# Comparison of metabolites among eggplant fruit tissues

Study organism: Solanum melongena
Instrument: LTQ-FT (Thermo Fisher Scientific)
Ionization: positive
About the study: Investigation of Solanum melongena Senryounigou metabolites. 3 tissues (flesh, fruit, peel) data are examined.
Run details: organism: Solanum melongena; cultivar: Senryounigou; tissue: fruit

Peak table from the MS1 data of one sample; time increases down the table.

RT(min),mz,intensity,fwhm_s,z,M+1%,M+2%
18.22,1213.374,6.3e3,11,1,57,-
18.40,441.103,8.1e3,13,1,35,-
18.40,502.255,4.5e3,13,1,34,-
18.40,472.244,4.2e3,13,-,-,-
18.44,235.180,1.1e4,87,-,-,-
18.44,380.032,7.1e3,26,-,-,-
18.44,458.130,5.7e3,11,-,-,-
18.62,603.219,7.5e3,11,-,-,-
18.62,473.165,4.1e3,11,-,-,-
18.71,385.113,6.3e3,11,-,-,-
18.79,235.181,8.3e3,11,-,-,-
18.84,1155.369,7.2e3,11,-,-,-
19.01,1069.028,6.7e3,10,3,204,-
19.05,406.114,1.0e4,13,-,-,-
19.05,1227.391,9.5e3,13,1,70,-
19.18,707.181,1.0e4,13,1,46,-
19.18,617.235,7.7e3,11,-,-,-
19.18,724.210,4.6e3,16,-,-,-
19.23,900.496,2.3e4,11,1,49,-
19.49,339.107,1.0e4,10,-,-,-
19.57,884.501,6.4e4,13,1,47,12
19.70,1299.330,7.0e3,16,1,61,41
19.83,785.321,3.7e4,10,-,-,-
19.83,785.121,3.5e4,8,-,-,-
19.83,981.399,3.2e4,10,2,64,-
19.83,981.149,2.8e4,8,2,116,-
19.83,785.522,2.6e4,8,-,-,-
19.83,785.722,2.0e4,8,-,-,-
19.83,784.921,1.5e4,8,1,71,-
19.83,785.343,5.1e3,8,-,-,-
19.91,235.180,1.1e4,91,-,-,-
19.91,1227.388,4.3e3,8,-,-,-
20.00,707.181,1.3e4,12,1,54,19
20.00,1213.374,6.6e3,12,1,59,-
20.00,724.209,5.2e3,15,1,44,-
20.00,369.099,4.4e3,12,-,-,-
20.04,369.118,3.3e4,12,1,5,-
20.04,235.181,1.1e4,10,-,-,-
20.04,369.109,6.6e3,12,-,-,-
20.04,754.256,6.6e3,10,1,39,-
20.04,369.124,4.6e3,15,1,34,-
20.04,369.104,4.2e3,10,-,-,-
20.04,370.121,3.7e3,10,-,-,-
20.25,970.502,1.4e4,8,1,51,-
20.25,1241.322,4.7e3,8,1,70,-
20.34,1299.329,2.1e4,11,1,61,22
20.34,1348.381,6.2e3,8,1,82,-
20.38,235.181,1.0e4,11,-,-,-
20.61,1227.391,9.5e3,8,1,54,-
20.82,235.180,1.2e4,42,-,-,-
20.91,1299.328,8.7e3,16,1,68,26
20.95,595.166,9.4e3,11,-,-,-
21.21,380.032,8.5e3,180,-,-,-
21.25,446.145,5.4e3,10,-,-,-
21.34,878.454,1.7e4,11,1,44,-
21.66,862.459,1.3e5,9,1,44,10
21.66,862.487,1.8e4,9,1,43,-
21.66,431.217,4.7e3,9,-,-,-
21.66,431.224,4.7e3,9,-,-,-
21.66,540.612,3.4e3,47,-,-,-
21.79,235.181,1.1e4,10,-,-,-
21.96,378.041,3.5e3,60,-,-,-
22.08,517.134,5.2e4,11,1,28,-
22.08,235.180,1.5e4,33,1,16,-
22.08,884.375,4.7e3,13,-,-,-
22.08,499.123,3.7e3,11,-,-,-
22.12,884.499,4.4e5,8,1,51,16
22.12,722.447,2.6e4,8,-,-,-
22.12,442.238,2.4e4,8,2,41,-
22.12,442.245,1.6e4,8,2,49,-
22.12,576.390,1.3e4,6,-,-,-
22.12,442.754,8.5e3,8,-,-,-
22.12,442.259,5.6e3,8,-,-,-
22.12,885.588,5.5e3,8,-,-,-
22.12,442.265,5.4e3,8,-,-,-
22.12,442.226,4.6e3,8,-,-,-
22.12,885.378,4.5e3,8,-,-,-
22.12,609.218,3.5e3,8,-,-,-
22.15,884.529,3.4e4,8,1,49,20
22.15,235.181,1.5e4,10,1,15,-
22.15,884.308,3.6e3,11,3,143,-
22.15,379.039,3.4e3,137,-,-,-
22.18,1000.548,2.9e4,9,1,53,-
22.30,948.460,7.3e4,10,1,46,-
22.42,378.035,1.3e4,510,-,-,-
22.42,1029.526,6.5e3,13,-,-,-
22.46,1047.430,9.5e3,10,1,49,-
22.49,1047.537,1.5e5,8,1,55,18
22.49,1082.574,2.3e4,10,1,57,-
22.49,1047.466,1.9e4,10,1,51,-
22.49,1048.511,9.1e3,10,-,-,-
22.49,885.484,9.0e3,8,-,-,-
22.49,523.761,7.1e3,8,2,42,-
22.49,1083.077,6.6e3,6,2,197,-
22.49,523.752,6.5e3,12,-,-,-
22.52,551.351,4.5e3,21,2,66,-
22.52,810.439,4.0e3,9,-,-,-
22.52,811.920,3.5e3,36,-,-,-
22.55,868.504,1.0e6,7,1,47,18
22.55,868.528,2.0e5,7,1,25,7
